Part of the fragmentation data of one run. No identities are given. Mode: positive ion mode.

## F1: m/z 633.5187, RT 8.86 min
335.271 5
339.297 4
351.224 4
353.200 100
355.228 48
491.460 3
541.473 4
548.454 10
551.334 3
573.540 7
574.624 3
575.523 9
597.506 5
601.598 12
615.496 52
616.414 8

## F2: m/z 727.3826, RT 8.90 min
157.115 8
275.302 14
391.113 4
421.378 17
469.406 12
470.355 3
547.804 4
577.545 17
629.586 5
640.366 17
642.565 8
644.569 5
645.356 51
651.586 8
666.947 12
667.564 31
669.331 100
671.037 5
694.585 12
708.627 16
709.361 11
710.631 15
717.237 5

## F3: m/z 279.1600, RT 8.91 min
81.074 7
123.126 8
137.084 11
148.988 22
151.168 9
163.201 4
165.214 7
173.152 4
177.156 4
179.081 6
181.142 5
195.133 9
205.038 100
209.162 9
223.174 9
233.229 3
243.186 29
261.184 50

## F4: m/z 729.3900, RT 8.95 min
311.319 6
318.016 7
345.189 3
357.092 3
371.316 4
451.545 4
473.281 8
530.480 3
584.704 4
599.333 4
603.394 4
609.383 4
613.707 18
614.542 19
631.471 5
644.585 16
645.586 4
647.460 4
661.554 4
665.864 6
667.663 6
669.625 37
670.482 100
671.427 51
693.722 8
697.405 5
711.378 16
712.466 6

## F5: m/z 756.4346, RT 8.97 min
181.026 6
245.094 3
283.110 6
313.120 16
369.182 49
557.206 40
613.268 100
669.331 60

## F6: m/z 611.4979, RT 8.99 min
279.044 3
315.227 3
317.329 4
331.219 5
355.032 14
356.085 6
393.288 5
397.262 3
425.393 3
452.921 4
473.409 7
505.655 4
506.505 6
524.448 14
529.098 8
548.359 10
551.318 8
552.803 3
553.538 19
555.633 4
575.572 10
576.655 4
578.219 3
579.542 26
593.400 49
594.529 15
596.103 3
611.489 100

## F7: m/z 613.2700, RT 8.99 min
181.026 7
189.031 4
227.047 5
245.094 9
283.109 13
297.125 3
313.120 100
327.135 3
369.182 30
501.143 8
557.206 80
613.269 35

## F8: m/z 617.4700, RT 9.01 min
335.183 5
337.193 100
338.172 4
339.178 45
599.400 10

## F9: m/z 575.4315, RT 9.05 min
295.147 2
387.338 3
389.329 3
403.345 4
443.336 2
459.344 2
461.367 6
521.418 3
539.444 8
556.617 2
557.456 53
575.428 100

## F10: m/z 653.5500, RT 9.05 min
190.227 6
283.262 8
336.738 6
368.398 5
373.188 100
385.167 5
391.197 11
416.277 5
529.388 30
542.115 5

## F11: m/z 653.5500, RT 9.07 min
283.203 15
355.289 9
356.300 7
371.242 6
373.222 100
375.161 6
381.334 3
391.088 11
463.473 4
464.339 4
469.316 4
529.362 32
530.442 9
561.492 4
563.106 3
565.925 3
569.380 11
571.294 9
577.420 4
593.438 5
594.224 4
595.453 23
613.315 4
617.298 11
621.479 9
635.401 30
636.512 24
651.381 7

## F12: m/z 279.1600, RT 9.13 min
95.067 4
109.099 4
123.098 5
137.167 7
148.993 23
165.106 4
177.142 4
179.135 3
181.175 3
195.147 4
205.032 100
209.115 4
219.233 3
223.206 5
243.203 12
261.211 27

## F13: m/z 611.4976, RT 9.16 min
177.093 7
223.215 8
241.189 8
285.211 16
313.224 9
315.185 11
331.137 16
334.339 7
353.230 8
354.194 7
355.091 100
423.185 13
465.239 8
473.417 13
505.526 10
506.763 8
517.852 14
523.554 39
524.447 37
539.478 15
546.624 11
551.526 7
553.442 13
555.411 22
578.309 13
579.420 74
593.555 69
594.585 24

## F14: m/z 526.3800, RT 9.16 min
104.107 42
105.110 14
184.073 100
185.077 39
186.078 25
508.367 12
526.377 29

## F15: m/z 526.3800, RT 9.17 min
184.016 28
185.027 11
186.032 6
506.377 4
507.359 43
508.358 100

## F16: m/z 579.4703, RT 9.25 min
185.115 9
377.441 22
391.405 4
403.360 4
407.393 5
421.322 4
542.503 7
543.522 10
560.500 24
561.519 100

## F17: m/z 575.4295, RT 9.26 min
295.153 14
387.365 6
403.344 6
461.412 4
463.378 4
521.505 8
539.450 16
556.518 3
557.466 100

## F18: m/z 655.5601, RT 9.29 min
356.263 4
374.031 12
375.193 43
393.403 3
524.450 100
543.174 5
544.120 3
579.539 6
591.443 3
595.496 7
597.622 6
598.503 3
599.313 21
600.380 6
611.506 6
628.086 3
637.452 15
638.411 13

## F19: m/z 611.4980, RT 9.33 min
333.289 12
337.046 16
349.015 12
355.154 50
356.298 43
371.205 22
374.447 11
418.181 13
473.340 18
493.228 18
496.347 13
506.428 12
511.248 26
513.479 26
521.627 13
524.489 15
535.418 12
539.390 12
548.704 31
551.241 11
553.428 28
555.480 30
556.644 12
575.355 13
579.436 100
580.490 11
593.263 64
594.156 34

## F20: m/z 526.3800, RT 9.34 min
104.107 50
105.110 16
184.073 100
185.077 36
186.078 25
343.310 3
508.367 16
526.377 35

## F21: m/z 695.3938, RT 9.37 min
128.954 7
353.186 19
525.221 4
575.428 4
581.278 35
637.341 100
695.392 17

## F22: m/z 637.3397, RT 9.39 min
165.031 15
241.062 7
297.125 11
353.188 100
393.086 3
525.167 4
525.222 24
581.200 8
581.283 100
637.343 98

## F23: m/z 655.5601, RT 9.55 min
355.247 14
356.300 8
373.151 44
375.125 100
393.132 4
465.373 8
466.458 8
481.509 5
494.461 8
517.453 12
569.776 5
570.416 32
571.244 7
573.287 9
574.255 9
579.434 8
595.418 14
596.492 12
597.454 55
598.268 4
599.301 8
611.484 9
619.623 6
623.345 12
624.417 4
629.663 7
637.401 41
638.340 58

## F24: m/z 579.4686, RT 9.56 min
171.073 5
185.080 5
377.362 15
391.366 23
403.338 3
407.328 3
421.348 3
543.562 13
560.506 9
561.490 100

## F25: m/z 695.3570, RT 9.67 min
184.081 10
246.003 17
282.863 11
327.214 17
414.262 10
453.452 11
471.174 11
479.336 10
504.259 11
505.589 16
506.359 10
526.181 16
530.933 9
539.187 12
567.121 16
575.486 26
599.535 11
609.660 16
613.398 28
621.011 26
634.329 14
637.408 100
639.226 12
649.419 14
659.311 20
663.712 14
676.296 9
677.548 42

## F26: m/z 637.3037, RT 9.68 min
307.089 3
337.087 28
363.142 4
393.078 80
413.092 8
449.211 8
469.105 16
525.161 23
581.267 100

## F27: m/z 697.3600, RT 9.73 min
128.953 20
190.849 5
193.027 6
200.774 5
245.005 5
276.982 5
398.234 5
406.869 5
552.948 6
577.370 8
615.367 20
624.303 8
633.001 5
637.304 100
638.309 40
639.434 7

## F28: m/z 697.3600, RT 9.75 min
559.333 4
573.324 4
577.507 14
599.498 6
612.308 14
615.442 25
637.385 100
638.375 52
639.531 17
653.366 4
665.552 4
679.477 28
680.582 8
688.842 4

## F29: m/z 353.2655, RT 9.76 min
90.112 4
122.948 21
127.060 4
137.091 17
151.171 15
165.118 13
191.131 10
193.221 7
197.191 4
207.260 5
230.287 5
243.227 10
247.247 6
255.174 5
257.267 7
265.254 4
266.324 42
269.008 4
279.331 7
289.240 7
295.197 16
297.221 5
308.275 7
311.140 5
321.295 4
322.396 5
335.341 100
345.093 6

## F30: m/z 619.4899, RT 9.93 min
337.254 3
339.252 100
340.210 5
601.523 8

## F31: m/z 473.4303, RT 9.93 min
104.992 54
107.086 6
128.953 17
147.014 5
200.142 4
200.151 4
219.174 30
315.227 100
316.231 8
318.088 5
358.000 5
361.156 23
391.212 7
417.218 36
438.056 5
451.058 5
457.730 6
465.836 5

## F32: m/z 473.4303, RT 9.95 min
107.070 7
131.095 8
147.121 6
149.112 7
163.075 14
173.100 44
181.141 5
191.079 13
198.231 13
208.252 5
209.127 20
219.178 6
226.161 17
227.227 6
228.170 36
244.134 100
271.325 6
286.230 24
314.267 9
315.272 16
391.119 8
413.184 5
415.294 5
417.209 38
437.312 5
441.359 4
455.319 13
456.318 6

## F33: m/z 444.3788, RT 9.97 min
149.136 9
185.102 22
227.244 11
248.270 12
296.351 4
314.972 11
325.258 17
332.388 16
356.181 6
359.049 10
362.020 4
374.288 6
385.278 14
386.464 100
400.005 6
402.281 5
409.414 30
412.486 7
426.431 17
427.381 57
429.054 5

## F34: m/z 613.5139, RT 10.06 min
90.892 11
90.986 8
128.953 22
164.921 16
222.030 10
264.267 13
266.046 11
284.287 11
315.163 20
317.183 16
319.198 15
323.139 10
333.173 31
335.196 21
429.371 11
455.347 17
467.213 12
471.312 20
473.358 14
489.321 17
528.159 10
531.336 26
553.317 100
566.873 11
581.448 16
587.601 11
595.454 20

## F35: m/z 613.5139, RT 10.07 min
315.124 6
317.161 8
319.166 9
331.304 7
333.220 16
335.165 21
441.323 14
473.489 5
476.055 5
495.388 6
513.266 6
528.172 8
529.240 23
531.185 28
550.374 10
553.291 100
554.283 11
555.289 22
556.151 8
557.267 10
563.091 7
569.012 7
577.595 11
578.490 7
581.427 33
595.437 90
596.540 35
604.613 8

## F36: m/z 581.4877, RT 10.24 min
90.095 13
92.936 12
94.956 13
127.846 11
128.952 12
232.795 12
246.301 12
284.245 11
300.206 32
301.214 29
302.220 14
337.023 29
341.237 13
393.087 48
449.199 10
460.683 12
469.121 21
525.180 100
549.385 20

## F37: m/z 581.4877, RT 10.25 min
263.216 4
299.230 4
300.271 6
301.219 14
302.312 6
303.275 7
407.450 4
443.487 6
464.303 4
495.973 7
496.875 5
499.282 18
500.258 6
521.052 10
522.291 5
523.389 9
525.155 79
526.170 20
527.538 6
535.493 4
544.557 7
545.507 37
546.436 8
549.545 16
561.595 5
562.637 28
563.566 100
564.483 8

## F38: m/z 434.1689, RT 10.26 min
95.085 6
98.984 5
123.118 3
128.953 8
163.061 13
209.004 3
237.079 100
271.333 3
395.044 3
397.345 4
415.357 9
416.364 8

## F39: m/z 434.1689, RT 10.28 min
237.009 31
321.233 3
385.080 100
397.412 3
398.312 5
415.381 18
416.379 35
417.132 32

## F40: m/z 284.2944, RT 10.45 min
84.073 5
86.026 5
90.018 5
99.080 13
135.129 4
144.859 8
152.167 11
177.072 16
178.076 5
184.001 9
195.111 6
197.071 44
199.092 7
200.129 19
206.122 4
224.165 16
225.093 11
225.888 12
227.011 13
242.284 4
243.007 11
248.283 8
264.182 9
266.165 100
267.150 61

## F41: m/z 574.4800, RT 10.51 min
128.954 31
176.076 20
191.119 18
195.098 44
212.191 19
267.820 16
275.197 24
280.770 19
293.209 45
294.212 30
295.223 56
296.171 65
296.228 50
321.240 46
322.242 38
324.203 57
358.073 18
492.302 19
492.487 19
555.434 100
556.433 73
556.530 27

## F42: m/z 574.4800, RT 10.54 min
277.200 17
279.229 17
295.237 4
521.543 3
539.481 10
555.493 5
556.573 12
557.483 100

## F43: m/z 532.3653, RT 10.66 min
277.222 7
355.312 6
371.372 6
384.198 7
387.374 8
390.427 7
398.389 7
418.515 7
419.498 8
433.508 7
434.408 6
445.421 6
446.702 17
450.011 7
469.357 7
472.446 8
473.226 5
474.399 10
478.457 12
486.498 7
488.207 6
495.494 15
496.498 43
504.652 7
513.560 25
514.436 100
515.440 73
523.951 6

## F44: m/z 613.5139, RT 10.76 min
247.281 5
264.217 6
315.261 10
317.202 7
333.188 12
334.291 5
335.231 27
337.245 12
358.131 5
441.358 13
473.275 6
513.436 12
527.802 7
528.465 14
531.483 23
553.514 12
554.644 7
555.446 23
556.613 6
557.360 8
558.599 8
564.810 16
569.708 7
577.609 12
578.596 8
581.517 72
595.432 100
596.425 42

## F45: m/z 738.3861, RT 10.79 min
229.086 4
439.536 4
520.312 3
548.236 100
549.224 4
656.405 5
678.431 3
679.460 4
680.524 7
720.431 11

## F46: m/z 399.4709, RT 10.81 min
101.096 13
143.011 21
199.073 71
213.055 100
237.233 10
238.772 11
296.296 32
301.142 10
309.022 11
311.296 33
353.321 13
376.449 11

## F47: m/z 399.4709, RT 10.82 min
199.062 23
255.195 7
296.341 7
299.189 100
300.255 6
311.325 20
357.316 4
376.442 9
381.340 23

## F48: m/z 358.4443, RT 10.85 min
122.999 8
185.238 10
198.228 10
211.162 7
212.988 10
215.757 14
219.035 10
229.180 5
230.855 9
236.052 15
238.270 8
240.158 23
241.202 11
247.230 8
267.040 28
271.152 21
272.994 5
274.073 20
287.320 8
297.261 15
302.186 5
314.063 6
314.986 6
322.216 7
323.318 17
326.102 14
340.205 100
341.299 55

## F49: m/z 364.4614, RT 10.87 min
149.001 6
151.106 6
166.020 7
185.117 11
220.273 11
240.273 5
243.284 7
247.142 6
248.143 11
252.111 14
272.297 7
277.228 21
278.715 9
281.977 19
284.286 9
291.192 9
294.249 12
305.279 9
306.270 9
307.046 7
309.346 17
323.110 6
328.321 6
329.257 21
336.333 10
337.230 22
346.317 95
347.235 100

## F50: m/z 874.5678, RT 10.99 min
544.265 19
567.288 12
568.309 20
575.585 51
577.664 52
590.353 25
601.533 100
603.623 20
712.528 15
729.532 16
731.510 19
732.560 24
759.476 18
772.576 18
776.735 13
789.464 68
792.115 40
792.836 20
793.571 30
814.038 16
814.796 12
815.637 41
817.546 17
818.393 15
830.648 14
839.729 34
856.701 92
857.843 78

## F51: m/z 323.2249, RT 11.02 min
117.907 6
166.945 7
169.124 9
175.191 5
179.214 8
183.105 6
191.055 10
196.115 4
201.207 5
210.086 6
210.950 4
217.202 6
234.224 4
235.188 7
236.126 4
263.055 16
264.128 8
265.104 10
269.285 4
277.167 8
287.259 9
288.125 4
289.175 6
291.340 5
295.202 11
304.247 15
305.190 100
306.148 6

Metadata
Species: Homo sapiens
MS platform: LTQ Velos ETD
Clinical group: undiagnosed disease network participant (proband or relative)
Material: blood plasma
Method: LC-MS/MS lipidomics, positive mode
Dataset: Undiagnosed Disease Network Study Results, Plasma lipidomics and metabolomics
